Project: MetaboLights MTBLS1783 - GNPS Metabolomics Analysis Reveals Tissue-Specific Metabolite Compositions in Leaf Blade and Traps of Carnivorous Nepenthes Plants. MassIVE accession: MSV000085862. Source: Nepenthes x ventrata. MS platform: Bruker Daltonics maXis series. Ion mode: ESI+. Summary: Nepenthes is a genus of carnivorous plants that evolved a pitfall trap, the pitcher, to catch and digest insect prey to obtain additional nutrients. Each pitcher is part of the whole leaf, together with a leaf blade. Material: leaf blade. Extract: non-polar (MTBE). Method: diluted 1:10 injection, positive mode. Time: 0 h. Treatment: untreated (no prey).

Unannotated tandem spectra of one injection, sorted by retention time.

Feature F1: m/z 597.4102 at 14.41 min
mzs = np.array([597.416, 150.028, 204.990, 493.209, 59.059, 133.085, 184.174, 107.084, 542.333, 89.057, 203.047, 439.385, 80.951, 175.112, 445.149, 553.845, 366.819, 82.944, 255.234, 529.322])
intensities = np.array([100, 14, 12, 11, 11, 10, 10, 10, 10, 9, 9, 9, 8, 7, 7, 7, 7, 7, 6, 5])

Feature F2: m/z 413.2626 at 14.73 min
mzs = np.array([413.266, 301.144, 59.060, 114.091, 137.133, 135.116, 184.075, 123.116, 130.069, 147.116, 57.068, 145.057, 302.140, 177.128, 189.014, 214.156, 128.953, 114.055, 349.277])
intensities = np.array([100, 16, 14, 14, 10, 9, 9, 8, 8, 7, 7, 7, 7, 6, 6, 6, 5, 5, 5])

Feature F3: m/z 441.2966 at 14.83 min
mzs = np.array([441.299, 109.102, 189.161, 71.048, 299.277, 423.298, 115.053, 86.095, 439.381])
intensities = np.array([100, 12, 11, 11, 10, 9, 8, 8, 5])

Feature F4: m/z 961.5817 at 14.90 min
mzs = np.array([961.586, 959.583, 799.549, 800.661, 127.038, 591.057, 682.371, 586.831, 539.930, 681.338, 683.362, 684.368, 744.860, 590.038, 316.945, 552.774])
intensities = np.array([100, 11, 8, 8, 8, 7, 7, 6, 6, 6, 6, 6, 5, 5, 4, 4])

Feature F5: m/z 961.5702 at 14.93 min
mzs = np.array([961.584, 683.365, 681.339, 437.190, 95.049, 347.166, 405.127, 800.541, 959.565, 139.114, 685.364, 642.551, 958.636, 853.283, 891.145, 433.223, 799.541, 851.356])
intensities = np.array([100, 16, 14, 11, 10, 7, 7, 6, 6, 5, 5, 4, 4, 4, 4, 4, 4, 4])

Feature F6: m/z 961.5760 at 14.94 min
mzs = np.array([961.586, 681.348, 684.365, 799.540, 946.488, 959.576, 347.094, 469.341, 107.085, 683.359, 682.340, 303.087, 911.666, 942.978, 959.541, 681.188, 684.284])
intensities = np.array([100, 20, 13, 7, 7, 7, 6, 6, 6, 6, 5, 5, 4, 4, 4, 4, 4])

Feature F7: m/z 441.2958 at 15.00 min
mzs = np.array([441.300, 315.158, 148.068, 189.164, 89.059, 86.096, 316.158, 439.350, 371.155, 164.914, 205.084, 111.039, 421.362])
intensities = np.array([100, 10, 9, 9, 9, 7, 7, 7, 6, 5, 5, 4, 4])

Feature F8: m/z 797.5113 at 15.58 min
mzs = np.array([797.516, 519.289, 521.308, 520.301, 139.113, 479.301, 85.026, 61.029, 215.015, 97.027, 333.090, 335.258, 165.164, 191.146, 302.174, 215.130, 180.107, 795.569, 203.055, 497.366, 794.956, 338.287, 201.074, 627.837, 243.078, 356.284, 520.689, 591.221])
intensities = np.array([100, 66, 21, 14, 14, 12, 11, 11, 11, 10, 9, 9, 8, 8, 8, 8, 8, 8, 7, 7, 7, 7, 7, 7, 6, 6, 6, 6])

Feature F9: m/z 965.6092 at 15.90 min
mzs = np.array([965.620, 186.997, 147.119, 688.405, 237.197, 59.060, 682.348, 592.742, 382.245, 513.308, 681.340, 831.845, 803.578, 493.219])
intensities = np.array([100, 10, 10, 9, 9, 9, 9, 7, 6, 6, 6, 5, 5, 5])

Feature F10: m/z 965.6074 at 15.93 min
mzs = np.array([965.621, 683.361, 803.567, 682.342, 688.388, 335.255, 196.025, 341.309, 687.389, 642.277, 622.553, 681.396, 909.409, 687.417])
intensities = np.array([100, 6, 6, 5, 4, 3, 3, 3, 3, 3, 2, 2, 2, 2])

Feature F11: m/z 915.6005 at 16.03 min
mzs = np.array([915.603, 659.365, 660.363, 463.272, 239.244, 367.366, 753.557, 840.469, 69.033, 733.610, 767.490, 913.561])
intensities = np.array([100, 12, 7, 5, 4, 4, 4, 4, 4, 3, 3, 3])

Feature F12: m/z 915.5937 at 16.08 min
mzs = np.array([915.604, 659.358, 84.901, 660.350, 610.293])
intensities = np.array([100, 21, 16, 15, 5])

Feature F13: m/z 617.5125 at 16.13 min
mzs = np.array([617.514, 261.224, 137.130, 119.086, 163.114, 85.101, 113.062, 123.117, 167.180, 163.135, 505.371, 261.255, 391.197, 562.298, 135.117, 545.509, 67.054, 85.063, 105.075, 111.081, 95.095, 151.117, 107.089, 179.178, 337.240, 83.084, 335.258, 199.167])
intensities = np.array([100, 19, 14, 13, 12, 12, 11, 11, 10, 10, 10, 9, 9, 9, 9, 9, 9, 9, 9, 9, 9, 9, 8, 8, 8, 8, 8, 7])

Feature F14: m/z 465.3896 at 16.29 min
mzs = np.array([465.393, 59.060, 213.164, 187.073, 448.417, 173.104, 447.420, 377.231, 459.334, 407.398, 135.081])
intensities = np.array([100, 10, 6, 6, 6, 5, 5, 4, 4, 4, 4])

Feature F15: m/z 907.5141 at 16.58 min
mzs = np.array([569.203, 570.208, 629.221, 571.201, 628.215, 631.226, 630.233, 599.196, 541.204, 227.201, 601.218, 597.195, 265.132, 630.088, 528.849, 553.232, 570.350, 905.738, 603.229, 333.968, 542.194, 366.909, 600.217, 330.107, 569.152, 731.461, 480.811, 557.196])
intensities = np.array([100, 58, 41, 27, 26, 20, 17, 16, 11, 8, 8, 7, 6, 6, 5, 5, 5, 5, 5, 5, 5, 4, 4, 4, 4, 4, 4, 4])

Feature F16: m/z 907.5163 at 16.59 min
mzs = np.array([569.203, 570.207, 629.224, 571.202, 630.226, 628.213, 597.202, 601.218, 631.224, 632.236, 598.201, 57.077, 599.206, 541.217, 111.116, 560.213, 193.084, 449.306, 509.205, 542.207, 596.893, 386.318, 511.697, 378.138, 568.212, 571.259, 629.096, 231.131])
intensities = np.array([100, 60, 43, 25, 19, 16, 14, 11, 11, 10, 10, 7, 6, 5, 5, 5, 5, 5, 5, 4, 4, 4, 4, 4, 4, 3, 3, 3])

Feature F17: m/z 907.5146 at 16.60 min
mzs = np.array([569.203, 629.225, 570.203, 907.519, 628.216, 571.204, 630.224, 601.235, 598.194, 554.200, 541.212, 97.099, 597.200, 542.208, 631.223, 573.214, 574.207, 83.085, 899.524, 587.206, 602.218, 165.091, 195.139, 570.482, 571.016, 847.512, 305.134, 90.975])
intensities = np.array([100, 51, 50, 23, 21, 18, 15, 14, 9, 9, 8, 8, 7, 7, 6, 6, 4, 4, 4, 4, 4, 4, 4, 4, 4, 3, 3, 3])

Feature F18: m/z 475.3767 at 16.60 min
mzs = np.array([195.064, 177.056, 145.028, 163.115, 117.031, 178.062, 111.038, 144.841, 196.066, 343.755, 69.068, 147.034, 133.084, 155.181, 107.048, 231.135, 443.240, 195.178, 139.073, 137.057])
intensities = np.array([100, 81, 51, 17, 12, 11, 10, 10, 10, 9, 8, 8, 8, 7, 7, 7, 7, 6, 6, 5])

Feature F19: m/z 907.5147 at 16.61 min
mzs = np.array([569.205, 629.223, 570.209, 630.225, 628.215, 571.202, 907.527, 598.196, 597.198, 572.204, 57.071, 601.240, 542.204, 553.214, 601.213, 513.215, 541.215, 631.229, 599.207, 111.115, 146.982, 304.130, 596.189, 576.698, 570.737, 552.201, 569.292, 601.524])
intensities = np.array([100, 43, 32, 29, 23, 21, 16, 12, 10, 8, 6, 6, 6, 5, 5, 4, 4, 4, 4, 4, 3, 3, 3, 3, 3, 3, 3, 3])

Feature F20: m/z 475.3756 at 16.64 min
mzs = np.array([177.053, 195.065, 145.028, 149.059, 196.071, 57.070, 163.037, 178.058, 71.084, 226.148, 99.118, 215.115, 167.074, 387.167, 91.053, 225.116, 89.045, 163.110, 398.341, 473.435, 58.021, 117.033, 125.060, 145.102, 150.060, 66.911, 107.047, 223.119])
intensities = np.array([100, 46, 31, 9, 8, 8, 8, 6, 6, 5, 5, 5, 5, 5, 4, 4, 4, 4, 4, 4, 3, 3, 3, 3, 3, 3, 3, 3])

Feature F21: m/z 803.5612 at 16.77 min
mzs = np.array([803.567, 519.291, 520.303, 526.341, 69.071, 127.039, 463.227, 185.042, 258.160, 521.298, 325.018, 687.676, 203.064, 527.346, 525.339, 622.580, 526.295, 88.117, 335.260])
intensities = np.array([100, 42, 14, 14, 12, 12, 9, 9, 8, 8, 8, 8, 8, 7, 7, 7, 6, 6, 5])

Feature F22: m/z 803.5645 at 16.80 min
mzs = np.array([803.563, 519.292, 525.341, 293.948, 95.085, 139.145, 406.930, 641.532, 520.291, 129.057, 356.934, 624.503, 497.303, 203.086, 188.952, 596.486, 731.192, 758.477, 304.287])
intensities = np.array([100, 28, 14, 12, 11, 11, 10, 9, 9, 8, 8, 8, 8, 7, 6, 6, 6, 6, 5])

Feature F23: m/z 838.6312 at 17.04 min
mzs = np.array([838.639, 449.309, 121.099, 59.062, 135.116, 301.211, 80.960, 492.737, 835.587, 758.500, 107.095, 177.015, 676.567, 226.953, 297.954, 427.998, 702.865, 501.143, 836.658, 256.019])
intensities = np.array([100, 6, 6, 5, 5, 5, 5, 5, 5, 5, 4, 4, 4, 4, 4, 4, 4, 4, 4, 3])

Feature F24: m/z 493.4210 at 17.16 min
mzs = np.array([493.421, 167.069, 107.051, 149.061, 163.111, 85.104, 88.048, 419.359, 121.063, 190.103, 151.076, 150.063, 420.357, 475.201, 320.815, 421.355, 345.170, 220.103, 104.992, 307.102, 253.041, 203.091, 108.053, 205.121, 359.949])
intensities = np.array([100, 52, 38, 38, 32, 18, 12, 11, 11, 8, 8, 7, 7, 7, 7, 7, 7, 6, 6, 6, 6, 6, 5, 5, 5])

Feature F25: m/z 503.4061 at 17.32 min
mzs = np.array([177.053, 195.065, 145.028, 178.058, 475.321, 71.084, 281.050, 50.062, 135.043, 91.053, 329.932, 180.039, 143.071, 327.203, 88.978, 447.356, 57.068, 501.492, 207.070, 146.032, 205.044, 213.091, 493.327, 177.118, 196.069, 367.075, 177.898])
intensities = np.array([100, 94, 30, 8, 7, 7, 6, 6, 6, 5, 5, 5, 5, 5, 4, 4, 4, 4, 4, 4, 4, 4, 3, 3, 3, 3, 3])

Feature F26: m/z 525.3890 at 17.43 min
mzs = np.array([525.396, 101.061, 59.061, 301.190, 107.012, 95.085, 240.963, 398.164, 131.081, 109.101, 287.145, 175.113, 456.893, 349.119, 433.221, 458.950, 241.102, 507.217, 292.863])
intensities = np.array([100, 11, 10, 9, 9, 8, 8, 7, 7, 7, 7, 7, 6, 6, 5, 5, 5, 5, 4])

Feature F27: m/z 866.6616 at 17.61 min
mzs = np.array([866.674, 581.419, 385.044, 227.207, 59.060, 362.008, 494.879, 396.805, 848.621, 320.947, 500.314, 528.326])
intensities = np.array([100, 9, 8, 8, 6, 6, 5, 5, 5, 4, 4, 4])

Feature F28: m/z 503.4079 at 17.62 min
mzs = np.array([177.055, 195.065, 145.029, 178.058, 117.032, 57.070, 196.070, 89.039, 177.081, 149.060, 197.072, 71.087, 503.407, 146.033, 85.101, 127.145, 169.196, 177.993, 176.968, 105.852, 150.061, 163.040, 90.975, 68.091, 151.100, 213.077, 151.072, 226.947])
intensities = np.array([100, 43, 26, 11, 7, 6, 5, 4, 4, 4, 4, 3, 3, 2, 2, 2, 2, 2, 1, 1, 1, 1, 1, 1, 1, 1, 1, 1])

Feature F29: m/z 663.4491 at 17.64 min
mzs = np.array([495.265, 439.204, 663.454, 496.269, 440.206, 383.139, 551.329, 607.392, 57.071, 552.333, 251.045, 608.397, 327.078, 384.142, 363.171, 497.272, 307.105, 441.208, 147.120, 117.068, 58.073, 125.000, 609.398, 109.100, 308.137, 186.997, 117.045, 386.149])
intensities = np.array([100, 65, 56, 39, 28, 21, 18, 14, 11, 8, 7, 6, 5, 5, 4, 4, 4, 3, 3, 2, 2, 2, 2, 2, 2, 2, 2, 2])

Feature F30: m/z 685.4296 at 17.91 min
mzs = np.array([685.438, 225.046, 360.022, 207.031, 221.086, 511.340, 74.050, 431.101, 149.046, 285.014, 147.066, 342.014, 150.048, 122.017, 75.043, 113.096, 341.016, 474.993, 204.109, 361.023, 400.304, 465.257, 73.050, 95.083, 131.075, 167.057, 281.049, 224.058])
intensities = np.array([100, 11, 9, 8, 8, 7, 7, 7, 7, 7, 7, 6, 6, 6, 5, 5, 5, 5, 5, 5, 5, 5, 5, 5, 5, 5, 5, 5])

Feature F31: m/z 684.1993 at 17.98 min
mzs = np.array([73.046, 341.018, 429.088, 684.200, 355.070, 221.085, 285.010, 147.065, 430.088, 359.031, 225.043, 239.092, 207.031, 91.056, 167.054, 149.045, 299.061, 342.016, 431.085, 281.048, 356.075, 148.065, 301.061, 268.001, 74.050, 240.099, 652.140, 93.054])
intensities = np.array([100, 76, 72, 60, 49, 45, 43, 40, 33, 32, 28, 25, 24, 21, 20, 20, 20, 19, 19, 18, 18, 16, 16, 15, 14, 14, 13, 11])

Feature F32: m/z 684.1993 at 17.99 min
mzs = np.array([684.202, 73.047, 341.020, 429.090, 207.028, 225.042, 430.091, 355.073, 221.086, 91.057, 359.024, 147.067, 281.051, 149.047, 267.000, 342.018, 360.025, 400.981, 356.074, 299.067, 74.050, 239.093, 431.084, 286.011, 225.073, 285.011, 432.093, 361.025])
intensities = np.array([100, 73, 63, 63, 42, 38, 36, 36, 32, 31, 31, 28, 27, 26, 25, 24, 23, 22, 20, 19, 18, 18, 16, 15, 15, 14, 13, 13])

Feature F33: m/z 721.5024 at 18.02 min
mzs = np.array([59.061, 721.507, 60.062, 236.968, 87.043, 133.085, 535.882, 179.069, 538.794, 646.598, 125.133, 405.186, 663.449, 551.337, 593.840, 90.973, 718.738])
intensities = np.array([100, 13, 9, 5, 5, 5, 4, 4, 4, 4, 3, 3, 3, 3, 3, 2, 2])

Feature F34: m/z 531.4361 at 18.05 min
mzs = np.array([177.055, 195.066, 145.027, 178.060, 117.032, 134.034, 196.066, 57.070, 149.058, 243.147, 71.085, 151.097, 147.115, 99.115, 58.071, 83.087, 149.096, 69.033, 531.439, 332.109, 155.178, 226.947, 96.923, 105.002, 177.034, 105.069, 146.910, 202.169])
intensities = np.array([100, 38, 22, 11, 7, 5, 5, 4, 4, 4, 3, 3, 3, 3, 3, 3, 3, 2, 2, 2, 2, 2, 2, 2, 2, 2, 2, 2])

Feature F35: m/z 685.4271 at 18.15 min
mzs = np.array([73.048, 359.039, 147.065, 429.081, 222.088, 416.068, 341.015, 355.072, 85.066, 430.088, 149.048, 207.066, 239.093, 90.975, 150.046, 260.978, 283.029, 137.134, 177.013, 209.032, 490.047, 341.080, 142.972, 156.025, 91.056, 281.050, 431.080, 240.101])
intensities = np.array([100, 100, 98, 97, 90, 87, 85, 84, 82, 76, 71, 69, 68, 66, 66, 66, 64, 63, 63, 60, 58, 56, 55, 53, 52, 52, 52, 47])

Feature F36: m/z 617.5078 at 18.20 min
mzs = np.array([617.515, 339.294, 85.101, 81.076, 151.071, 109.101, 469.180, 57.076, 90.978, 232.969, 275.238, 411.190, 265.243, 289.912, 615.519])
intensities = np.array([100, 14, 10, 9, 8, 8, 8, 7, 7, 7, 7, 7, 6, 6, 5])

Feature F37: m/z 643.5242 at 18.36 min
mzs = np.array([643.525, 57.071, 440.140, 637.412, 412.906, 267.270, 251.026, 575.407, 59.058, 577.147, 137.134, 234.953, 473.375, 338.283, 459.191, 607.371, 275.163, 440.935, 456.309, 560.389, 641.652, 641.923])
intensities = np.array([100, 15, 11, 11, 11, 10, 9, 9, 9, 8, 7, 7, 7, 7, 7, 7, 7, 6, 6, 5, 5, 5])

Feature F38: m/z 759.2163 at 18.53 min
mzs = np.array([281.050, 73.047, 147.065, 299.061, 355.069, 759.223, 341.017, 225.042, 221.084, 149.045, 359.030, 239.094, 223.060, 429.092, 360.029, 222.084, 223.084, 342.018, 356.067, 282.052, 266.998, 326.967, 505.101, 167.057, 207.028, 301.062, 74.050, 343.013])
intensities = np.array([100, 61, 59, 52, 45, 41, 40, 40, 31, 31, 30, 22, 22, 21, 20, 19, 19, 19, 16, 16, 16, 15, 15, 13, 13, 12, 12, 12])

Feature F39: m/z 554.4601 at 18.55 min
mzs = np.array([554.463, 114.091, 121.101, 45.038, 226.997, 90.981, 99.046, 119.084, 113.096, 172.981, 469.233, 263.078])
intensities = np.array([100, 24, 21, 19, 18, 15, 13, 13, 12, 11, 9, 8])

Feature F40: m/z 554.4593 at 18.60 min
mzs = np.array([554.462, 249.112, 141.090, 216.179, 90.974, 227.176, 539.428, 93.070, 451.368, 226.954, 82.945, 147.114, 59.059, 187.147, 193.117])
intensities = np.array([100, 5, 5, 4, 4, 4, 4, 4, 4, 3, 3, 3, 3, 2, 2])

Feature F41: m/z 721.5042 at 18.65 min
mzs = np.array([59.061, 721.512, 191.179, 137.131, 69.993, 157.100, 227.203, 390.957, 229.192, 380.233, 663.445, 259.198, 259.162, 654.886, 667.661, 60.063, 593.238, 366.954, 446.942, 596.871, 216.922, 328.894, 569.874, 620.935, 552.329])
intensities = np.array([100, 16, 11, 9, 8, 8, 8, 8, 7, 7, 7, 6, 5, 5, 5, 5, 5, 5, 5, 5, 5, 4, 4, 4, 4])

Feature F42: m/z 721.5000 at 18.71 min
mzs = np.array([59.060, 721.500, 226.952, 231.148, 451.094, 173.023, 92.059, 158.975, 189.028, 718.578, 561.259, 458.826, 460.851])
intensities = np.array([100, 10, 10, 8, 8, 8, 7, 7, 7, 6, 5, 5, 5])

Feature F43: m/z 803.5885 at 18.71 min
mzs = np.array([803.597, 431.253, 313.212, 786.591, 500.318, 499.309, 226.953, 295.204, 109.028, 226.100, 381.273, 197.092, 473.299, 396.296, 95.087, 253.100, 245.155, 353.289, 349.250, 567.381, 431.286, 311.155, 149.138, 633.437, 788.653, 447.283, 449.284, 159.865])
intensities = np.array([100, 18, 17, 16, 15, 14, 12, 11, 11, 10, 10, 9, 9, 9, 9, 9, 9, 9, 8, 8, 8, 8, 7, 7, 7, 7, 7, 7])

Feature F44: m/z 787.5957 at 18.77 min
mzs = np.array([787.602, 184.070, 686.247, 151.075, 240.965, 785.771, 99.116, 110.032, 177.112, 128.150, 158.966, 177.160, 530.906, 246.196, 445.937, 652.889, 494.226, 785.577, 207.100, 128.952, 529.224, 512.936, 785.160, 430.872, 457.119, 636.820, 738.943])
intensities = np.array([100, 9, 6, 5, 5, 5, 5, 5, 5, 5, 5, 5, 4, 4, 4, 4, 4, 4, 3, 3, 3, 3, 3, 3, 3, 3, 3])

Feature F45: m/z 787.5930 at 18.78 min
mzs = np.array([787.604, 240.973, 774.729, 135.117, 516.937, 214.966, 249.914, 434.908, 452.990, 430.298, 151.076, 511.411, 415.395, 445.258, 785.586, 651.788, 769.579, 59.059, 263.125])
intensities = np.array([100, 8, 6, 6, 6, 6, 6, 6, 5, 5, 5, 5, 5, 4, 4, 4, 4, 4, 3])

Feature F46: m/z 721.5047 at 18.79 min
mzs = np.array([59.060, 191.100, 218.924, 251.020, 159.118, 192.961, 230.937, 256.191, 498.945, 166.946, 184.979, 395.190, 517.815, 432.349, 95.087, 381.268, 383.131, 551.326, 362.932, 216.923, 685.047])
intensities = np.array([100, 14, 12, 10, 9, 9, 9, 9, 8, 8, 8, 8, 8, 8, 8, 7, 7, 6, 5, 5, 5])

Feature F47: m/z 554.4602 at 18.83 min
mzs = np.array([554.462, 150.132, 313.185, 95.086, 486.932, 111.077, 552.496, 274.987, 539.304, 386.852, 215.183, 282.978, 349.022, 225.166])
intensities = np.array([100, 38, 31, 30, 24, 24, 24, 22, 21, 20, 18, 17, 17, 17])

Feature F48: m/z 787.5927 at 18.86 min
mzs = np.array([787.600, 71.086, 45.034, 240.971, 174.134, 189.089, 513.771, 581.894, 120.986, 137.136, 243.108, 310.117, 709.679, 279.238, 315.196, 785.650, 193.206, 366.214, 500.945, 512.983])
intensities = np.array([100, 7, 6, 5, 4, 4, 4, 4, 4, 3, 3, 3, 3, 3, 3, 3, 3, 2, 2, 2])

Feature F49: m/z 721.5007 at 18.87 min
mzs = np.array([59.060, 226.948, 440.191, 388.871, 185.080, 456.839, 587.867, 366.920, 391.178, 495.290])
intensities = np.array([100, 17, 9, 9, 8, 8, 7, 7, 6, 5])

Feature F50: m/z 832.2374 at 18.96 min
mzs = np.array([281.049, 355.069, 147.064, 282.048, 359.031, 149.044, 221.084, 832.245, 73.047, 356.074, 239.097, 415.043, 429.088, 475.998, 285.011, 373.077, 339.040, 71.086, 326.967, 222.091, 283.045, 416.042, 266.999, 300.054, 309.072, 400.984, 301.050, 109.100])
intensities = np.array([100, 82, 48, 47, 47, 43, 41, 38, 37, 35, 31, 28, 28, 16, 16, 16, 15, 14, 13, 12, 12, 12, 12, 12, 11, 10, 10, 10])

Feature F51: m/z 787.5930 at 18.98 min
mzs = np.array([787.602, 109.101, 59.061, 680.366, 446.998, 228.202, 637.030, 677.005, 244.951, 609.989, 158.967, 466.857, 582.888, 175.108, 444.917, 184.066, 323.119, 652.063, 771.603])
intensities = np.array([100, 11, 9, 7, 6, 6, 6, 6, 5, 5, 5, 5, 5, 4, 4, 4, 4, 4, 3])
